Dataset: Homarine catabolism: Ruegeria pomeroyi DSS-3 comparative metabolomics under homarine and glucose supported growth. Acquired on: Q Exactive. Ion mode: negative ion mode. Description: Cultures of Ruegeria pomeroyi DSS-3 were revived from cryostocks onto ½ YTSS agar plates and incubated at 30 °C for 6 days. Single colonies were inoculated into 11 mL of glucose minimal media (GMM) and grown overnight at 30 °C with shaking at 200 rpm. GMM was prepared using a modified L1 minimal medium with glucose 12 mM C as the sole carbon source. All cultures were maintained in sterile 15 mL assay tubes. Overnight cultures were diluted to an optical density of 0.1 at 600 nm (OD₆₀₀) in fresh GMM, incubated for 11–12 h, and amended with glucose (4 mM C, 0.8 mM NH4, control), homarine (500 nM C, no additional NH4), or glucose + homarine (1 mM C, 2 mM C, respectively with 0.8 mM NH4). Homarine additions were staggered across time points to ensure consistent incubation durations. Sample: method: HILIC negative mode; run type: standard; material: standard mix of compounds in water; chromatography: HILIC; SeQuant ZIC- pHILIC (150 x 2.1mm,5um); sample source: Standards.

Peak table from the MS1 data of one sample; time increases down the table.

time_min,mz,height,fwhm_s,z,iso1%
12.49,150.0664,2.3e5,14,-,-
12.49,157.0511,2.2e5,15,-,-
12.49,118.0399,2.2e5,15,-,-
12.49,122.0348,2.2e5,13,-,-
12.49,159.0667,2.1e5,20,-,-
12.49,123.0553,2.0e5,15,-,-
12.49,130.0400,1.9e5,16,-,-
12.49,66.0085,1.8e5,6,-,-
12.49,138.0662,1.6e5,9,-,-
12.49,107.0239,1.4e5,13,-,-
12.49,149.0459,1.3e5,19,-,-
12.49,173.0824,1.3e5,19,-,-
12.49,177.0774,1.3e5,10,-,-
12.49,198.0779,1.1e5,16,-,-
12.49,125.0345,1.1e5,7,-,-
12.49,87.0075,9.4e4,71,-,-
12.49,137.0346,8.9e4,22,-,-
12.49,164.0457,8.6e4,10,-,-
12.49,134.0713,8.3e4,9,-,-
12.49,202.0728,7.3e4,14,-,-
12.49,133.0397,7.2e4,14,-,-
12.49,138.0299,6.5e4,18,-,-
12.49,140.0455,6.0e4,15,-,-
12.49,133.0590,6.0e4,16,-,-
12.49,150.0299,5.5e4,6,-,-
12.49,228.0888,5.0e4,14,-,-
12.49,119.0603,4.9e4,10,-,-
12.49,162.9592,4.6e4,21,-,-
12.49,158.0715,4.1e4,9,-,-
12.49,243.0999,3.6e4,4,-,-
12.51,131.0353,3.0e5,23,-,-
12.51,95.9749,4.3e4,23,-,-
12.51,281.2485,4.2e4,15,-,-
12.52,134.0461,2.3e5,6,-,-
12.52,165.0773,5.8e4,28,-,-
12.52,157.0861,3.8e4,8,-,-
12.52,61.0086,3.6e4,6,-,-
12.55,184.9935,5.3e4,17,-,-
12.55,224.9864,4.8e4,9,-,-
12.57,61.0169,1.3e5,4,-,-
12.57,166.9954,7.3e4,13,-,-
12.57,225.0890,6.6e4,14,-,-
12.57,188.0571,6.2e4,8,-,-
12.57,226.8217,5.3e4,35,-,-
12.57,127.0502,4.5e4,44,-,-
12.60,174.9539,7.2e4,19,-,-
12.60,246.9297,6.5e4,93,-,-
12.60,129.0294,3.6e4,18,-,-
12.60,78.9657,3.5e4,26,-,-
12.62,166.9565,4.4e4,16,-,-
12.64,143.0704,3.7e4,47,-,-
12.65,180.9574,1.4e5,100,-,-
12.65,141.9654,3.8e4,15,-,-
12.67,232.9243,6.2e4,26,-,-
12.69,174.0665,4.1e4,13,-,-
12.69,397.1300,3.8e4,12,-,-
12.69,142.9622,3.7e4,14,-,-
12.70,61.0041,5.1e4,19,-,-
12.70,221.1542,4.1e4,27,-,-
12.72,210.0781,6.6e4,27,-,-
12.72,123.0188,6.3e4,21,-,-
12.72,94.0034,6.1e4,21,-,-
12.72,103.0025,6.0e4,47,-,-
12.72,113.0345,5.5e4,28,-,-
12.72,84.0191,5.5e4,27,-,-
12.72,67.0289,5.5e4,17,-,-
12.72,119.0603,5.0e4,11,-,-
12.72,110.0236,4.1e4,27,-,-
12.72,85.0394,3.8e4,8,-,-
12.72,101.0344,3.7e4,11,-,-
12.73,112.9844,3.3e5,241,-,-
12.73,101.0596,1.6e5,201,-,-
12.73,61.0025,6.5e4,18,-,-
12.73,166.0614,6.1e4,31,-,-
12.73,280.9053,5.0e4,14,-,-
12.78,463.0098,4.2e4,16,-,-
12.80,423.0298,1.1e5,26,-,-
12.80,214.0803,1.1e5,22,-,-
12.80,61.0166,9.6e4,4,-,-
12.80,322.9184,5.2e4,14,-,-
12.81,108.0385,5.3e4,29,-,-
12.81,100.0028,4.1e4,12,-,-
12.83,152.0456,5.6e4,8,-,-
12.83,146.0237,3.8e4,35,-,-
12.86,188.0572,4.9e4,6,-,-
12.86,174.9735,4.5e4,18,-,-
12.86,128.0091,3.8e4,15,-,-
12.86,160.0620,3.5e4,17,-,-
12.88,61.0268,5.2e4,54,-,-
12.88,89.0132,3.8e4,9,-,-
12.91,226.8238,4.0e4,30,-,-
12.92,264.9278,3.6e4,20,-,-
12.94,71.0126,1.7e5,19,-,-
12.94,121.0508,1.6e5,11,-,-
12.94,72.9919,7.2e4,18,-,-
12.94,327.0576,3.7e4,12,-,-
12.96,61.0168,1.2e5,4,-,-
12.96,156.9388,4.1e4,9,-,-
12.97,61.0029,8.2e4,7,-,-
12.99,89.0232,1.7e5,19,-,-
12.99,307.0924,5.0e4,9,-,-
13.00,96.9684,8.2e4,17,-,-
13.00,61.0148,4.6e4,18,-,-
13.00,172.9934,3.5e4,16,-,-
13.02,152.0393,7.0e4,13,-,-
13.02,101.0344,4.1e4,17,-,-
13.04,190.0729,3.9e4,13,-,-
13.04,61.0077,3.7e4,32,-,-
13.07,61.0165,4.2e4,7,-,-
13.11,129.0546,6.6e4,52,-,-
13.11,425.0806,6.2e4,20,-,-
13.11,122.9665,4.5e4,25,-,-
13.11,116.9584,3.7e4,27,-,-
13.13,105.9348,7.6e4,46,-,-
13.14,166.9566,4.2e4,34,-,-
13.18,214.9333,5.1e4,80,-,-
13.18,117.0909,5.1e4,12,-,-
13.18,174.9735,4.4e4,12,-,-
13.27,144.9745,4.1e4,79,-,-
13.31,100.9844,1.6e5,80,-,-
13.31,213.0736,1.1e5,9,-,-
13.31,133.0507,1.0e5,4,-,-
13.31,61.0169,9.3e4,18,-,-
13.31,61.0358,8.0e4,8,-,-
13.31,107.0371,4.6e4,13,-,-
13.31,139.0503,3.8e4,22,-,-
13.32,121.0508,1.5e5,12,-,-
13.32,144.0554,4.9e4,12,-,-
13.32,283.6373,4.3e4,97,-,-
13.32,119.0239,4.0e4,19,-,-
13.34,61.0144,5.4e4,13,-,-
13.37,138.0298,4.5e4,24,-,-
13.37,129.0293,3.7e4,7,-,-
13.39,188.9538,4.3e4,21,-,-
13.39,157.0112,3.7e4,13,-,-
13.39,221.1543,3.7e4,62,-,-
13.40,290.1189,1.3e5,10,-,-
13.42,311.0848,8.4e4,13,-,-
13.42,271.1048,6.8e4,12,-,-
13.42,333.0669,5.3e4,11,-,-
13.42,123.0188,4.7e4,6,-,-
13.43,311.0972,6.5e4,13,-,-
13.43,93.0082,6.0e4,22,-,-
13.43,123.9010,5.8e4,19,-,-
13.43,84.0191,3.7e4,7,-,-
13.45,134.0349,1.7e5,13,-,-
13.45,122.0348,1.6e5,9,-,-
13.45,159.0668,1.1e5,10,-,-
13.45,210.0589,9.0e4,19,-,-
13.45,67.0289,5.0e4,12,-,-
13.45,161.0823,4.9e4,13,-,-
13.45,94.0286,4.4e4,19,-,-
13.45,108.0384,4.2e4,10,-,-
13.45,190.0728,3.8e4,22,-,-
13.46,136.0506,2.0e5,16,-,-
13.46,65.0132,1.7e5,14,-,-
13.46,111.0552,1.4e5,5,-,-
13.46,66.0085,1.2e5,11,-,-
13.46,107.0239,1.1e5,7,-,-
13.46,162.0664,9.3e4,6,-,-
13.46,189.0775,7.8e4,19,-,-
13.46,135.0553,4.3e4,12,-,-
13.46,166.0613,4.0e4,18,-,-
13.46,140.0455,3.8e4,12,-,-
13.46,226.8230,3.6e4,16,-,-
13.46,107.9329,3.5e4,27,-,-
13.49,238.9483,8.2e4,39,-,-
13.49,61.0264,3.8e4,19,-,-
13.54,133.0396,4.3e4,25,-,-
13.56,172.9761,1.3e5,54,-,-
13.57,174.9539,4.3e4,54,-,-
13.59,162.9592,3.8e4,52,-,-
13.60,61.0150,4.7e4,27,-,-
13.62,140.9646,2.1e5,101,1,15
13.62,156.9423,7.9e4,116,-,-
13.63,82.0479,4.1e4,22,-,-
13.65,188.9537,5.1e4,28,-,-
13.66,122.0348,1.1e5,12,-,-
13.66,256.9465,6.9e4,30,-,-
13.66,84.9895,5.1e4,54,-,-
13.68,132.9833,3.1e5,96,-,-
13.68,198.9555,7.9e4,54,-,-
13.68,61.0166,6.8e4,7,-,-
13.68,322.9183,5.8e4,57,-,-
13.68,239.1399,4.1e4,45,-,-
13.74,272.9242,4.8e4,19,-,-
13.76,190.9743,1.0e5,56,-,-
13.77,66.0085,2.0e5,6,-,-
13.77,72.9919,5.1e4,28,-,-
13.77,84.0191,5.0e4,8,-,-
13.77,150.0299,4.8e4,30,-,-
13.77,174.9735,4.7e4,35,-,-
13.77,126.0298,3.6e4,15,-,-
13.81,134.9808,8.7e4,85,-,-
13.81,67.0289,6.3e4,13,-,-
13.81,206.9519,6.0e4,55,-,-
13.81,204.0886,5.5e4,8,-,-
13.81,192.9716,4.2e4,48,-,-
13.81,193.0725,4.0e4,10,-,-
13.81,100.0028,3.8e4,23,-,-
13.81,110.0236,3.5e4,9,-,-
13.82,225.0890,4.4e4,16,-,-
13.84,89.0132,5.4e4,12,-,-
13.84,205.0725,5.0e4,16,-,-
13.84,280.9050,4.8e4,23,-,-
13.84,243.0998,3.9e4,12,-,-
13.84,237.0891,3.7e4,9,-,-
13.85,68.9945,4.0e4,50,-,-
13.87,148.9609,1.4e5,63,-,-
13.88,97.0394,1.3e5,23,-,-
13.88,133.9841,8.2e4,57,-,-
13.88,134.0461,7.6e4,24,-,-
13.88,200.0936,6.3e4,13,-,-
13.88,147.0300,5.0e4,9,-,-
13.88,174.0776,4.8e4,13,-,-
13.88,191.0569,4.5e4,18,-,-
13.88,61.0044,4.2e4,23,-,-
13.88,77.9683,3.7e4,10,-,-
13.90,232.9242,7.3e4,4,-,-
13.90,473.2825,5.0e4,6,-,-
13.90,61.0257,3.7e4,8,-,-
13.90,82.9597,3.6e4,15,-,-
13.92,162.0776,4.5e4,15,-,-
13.92,179.0567,4.0e4,10,-,-
13.92,146.0543,3.9e4,15,-,-
13.92,158.0715,3.5e4,14,-,-
13.93,191.9750,4.2e4,45,-,-
13.95,173.9769,4.9e4,9,-,-
13.98,194.9302,6.1e4,5,-,-
13.99,115.0057,3.7e4,28,-,-
14.01,234.9228,5.3e4,8,-,-
14.01,203.0933,4.7e4,22,-,-
14.01,242.9043,4.3e4,8,-,-
14.02,158.9335,4.6e4,7,-,-
14.04,210.9077,5.1e4,7,-,-
14.06,119.0239,1.1e5,6,-,-
14.06,201.0775,8.7e4,6,-,-
14.06,61.0260,8.2e4,18,-,-
14.06,165.0772,7.7e4,8,-,-
14.06,210.0780,7.2e4,21,-,-
14.06,119.0603,6.1e4,20,-,-
14.06,156.0558,5.8e4,19,-,-
14.06,176.0458,4.2e4,7,-,-
14.07,61.0028,9.2e4,5,-,-
14.07,184.0621,6.3e4,10,-,-
14.09,252.9145,1.6e5,7,-,-
14.09,149.0082,8.1e4,23,-,-
14.09,108.0384,5.3e4,7,-,-
14.09,132.0193,5.1e4,8,-,-
14.09,203.0562,4.9e4,7,-,-
14.10,270.9253,1.4e5,8,-,-
14.10,138.9696,1.3e5,20,-,-
14.10,61.0167,1.0e5,14,-,-
14.12,216.8964,2.3e5,27,-,-
14.12,69.0081,1.1e5,10,-,-
14.12,161.0459,1.1e5,7,-,-
14.12,67.0289,1.0e5,9,-,-
14.12,76.9868,9.2e4,14,-,-
14.12,107.0371,8.2e4,13,-,-
14.12,68.9945,6.5e4,14,-,-
14.12,100.0028,6.4e4,9,-,-
14.12,113.0345,6.2e4,18,-,-
14.12,110.0236,5.9e4,7,-,-
14.12,193.0724,4.4e4,8,-,-
14.12,115.0138,4.1e4,7,-,-
14.12,212.8765,3.6e4,7,-,-
14.13,61.1154,2.2e5,14,-,-
14.13,138.9366,9.7e4,24,-,-
14.15,139.0503,8.2e4,11,-,-
14.15,128.0342,6.6e4,21,-,-
14.16,216.9089,3.4e5,26,-,-
14.16,152.9166,1.7e5,32,-,-
14.16,175.9362,8.7e4,17,-,-
14.18,97.9582,3.4e5,22,-,-
14.18,117.0909,5.6e4,34,-,-
14.18,217.8969,4.6e4,7,-,-
14.20,314.8644,2.9e5,23,-,-
14.20,434.8137,9.9e4,14,-,-
14.20,72.9918,5.9e4,11,-,-
14.20,105.9347,5.8e4,30,-,-
14.20,626.9058,5.8e4,9,-,-
14.20,123.9616,4.5e4,34,-,-
14.21,254.8942,8.1e4,13,-,-
14.23,61.9980,1.2e5,33,-,-
14.23,196.9311,1.1e5,18,-,-
14.23,470.8842,1.0e5,20,-,-
14.23,336.8464,9.1e4,17,-,-
14.23,61.0057,8.1e4,14,-,-
14.23,218.8936,6.4e4,12,-,-
14.23,176.9160,6.1e4,7,-,-
14.23,123.9158,4.4e4,8,-,-
14.24,195.9263,1.3e5,13,-,-
14.24,134.9149,6.8e4,6,-,-
14.26,118.9409,4.0e5,30,-,-
14.26,61.0170,1.8e5,8,-,-
14.26,79.9561,1.8e5,22,-,-
14.26,61.0359,1.4e5,27,-,-
14.26,330.8418,1.2e5,8,-,-
14.26,232.8741,1.0e5,13,-,-
14.26,226.8219,9.1e4,25,-,-
14.26,409.0011,8.0e4,21,-,-
14.26,119.0603,7.6e4,17,-,-
14.26,314.8757,7.6e4,24,-,-
14.26,199.1698,7.2e4,29,-,-
14.26,336.8587,6.2e4,27,-,-
14.26,96.9411,5.3e4,18,-,-
14.26,61.0137,5.2e4,13,-,-
14.27,110.0348,4.1e5,8,-,-
14.27,157.0510,3.9e5,9,-,-
14.27,108.0191,3.6e5,8,-,-
14.27,107.0239,3.6e5,7,-,-
14.27,175.0618,3.5e5,9,-,-
14.27,124.0505,3.4e5,10,-,-
14.27,189.0775,2.9e5,7,-,-
14.27,149.0459,2.6e5,7,-,-
14.27,125.0345,2.5e5,7,-,-
14.27,111.0188,1.9e5,7,-,-
14.27,173.0823,1.8e5,8,-,-
14.27,184.0621,1.6e5,10,-,-
14.27,84.0191,1.6e5,8,-,-
14.27,164.0456,1.5e5,8,-,-
14.27,134.0713,1.4e5,11,-,-
14.27,108.0555,1.4e5,33,-,-
14.27,135.0302,1.2e5,17,-,-
14.27,193.0724,1.1e5,7,-,-
14.27,120.0192,1.1e5,13,-,-
14.27,200.0935,1.1e5,8,-,-
14.27,113.0345,1.1e5,8,-,-
14.27,127.0502,1.1e5,10,-,-
14.27,94.0286,9.5e4,20,-,-
14.27,174.0777,9.1e4,11,-,-
14.27,104.0242,8.6e4,18,-,-
14.27,164.0820,8.3e4,27,-,-
14.27,225.0890,7.5e4,27,-,-
14.27,116.0342,7.2e4,13,-,-
14.27,61.0095,5.5e4,9,-,-
14.29,159.0667,4.0e5,9,-,-
14.29,105.0446,3.9e5,19,-,-
14.29,121.0508,3.7e5,18,-,-
14.29,130.0400,3.5e5,10,-,-
14.29,138.0662,3.2e5,6,-,-
14.29,186.0778,3.1e5,7,-,-
14.29,133.0509,3.0e5,12,-,-
14.29,147.0667,2.8e5,7,-,-
14.29,162.0664,2.6e5,7,-,-
14.29,177.0774,2.5e5,7,-,-
14.29,144.0557,1.7e5,7,-,-
14.29,198.0779,1.7e5,6,-,-
14.29,202.0728,1.7e5,11,-,-
14.29,146.0714,1.7e5,10,-,-
14.29,172.0620,1.6e5,13,-,-
14.29,216.0886,1.4e5,11,-,-
14.29,146.0350,1.4e5,9,-,-
14.29,133.0397,1.3e5,15,-,-
14.29,96.0555,1.3e5,12,-,-
14.29,135.0554,1.1e5,10,-,-
14.29,165.0773,1.0e5,8,-,-
14.29,228.0887,9.0e4,10,-,-
14.29,205.0725,8.4e4,8,-,-
14.29,183.0670,8.3e4,16,-,-
14.29,176.0457,4.5e4,9,-,-
14.31,150.0663,3.9e5,19,-,-
14.31,171.0668,3.8e5,9,-,-
14.31,118.0399,3.5e5,9,-,-
14.31,123.0552,3.4e5,19,-,-
14.31,95.0239,3.3e5,7,-,-
14.31,111.0552,2.6e5,7,-,-
14.31,121.0396,2.0e5,8,-,-
14.31,93.0082,1.6e5,16,-,-
14.31,161.0460,1.5e5,8,-,-
14.31,88.0028,1.4e5,151,-,-
14.31,187.0618,1.4e5,13,-,-
14.31,96.0079,1.3e5,13,-,-
14.31,190.0728,1.3e5,10,-,-
14.31,160.0507,1.3e5,16,-,-
14.31,116.0243,1.2e5,10,-,-
14.31,166.0613,1.2e5,6,-,-
14.31,100.0392,1.1e5,15,-,-
14.31,119.0239,1.0e5,5,-,-
14.31,150.0299,9.9e4,19,-,-
14.31,191.0569,9.3e4,11,-,-
14.31,210.0781,9.1e4,20,-,-
14.31,161.0824,9.1e4,5,-,-
14.31,123.0189,8.3e4,31,-,-
14.31,204.0887,8.3e4,5,-,-
14.31,188.0570,8.0e4,5,-,-
14.31,158.0463,7.9e4,20,-,-
14.31,156.0558,6.7e4,15,-,-
14.31,89.0132,6.1e4,20,-,-
14.31,176.0820,5.5e4,5,-,-
14.32,65.9973,3.5e5,8,-,-
14.32,137.0346,1.8e5,16,-,-
14.32,151.0503,6.5e4,22,-,-
14.34,61.0006,3.3e5,56,-,-
14.34,123.9009,5.0e4,27,-,-
14.37,176.9256,1.1e5,7,-,-
14.37,316.8610,4.9e4,7,-,-
14.39,91.0208,1.5e5,179,-,-
14.39,107.0371,6.4e4,7,-,-
14.39,134.9149,5.7e4,13,-,-
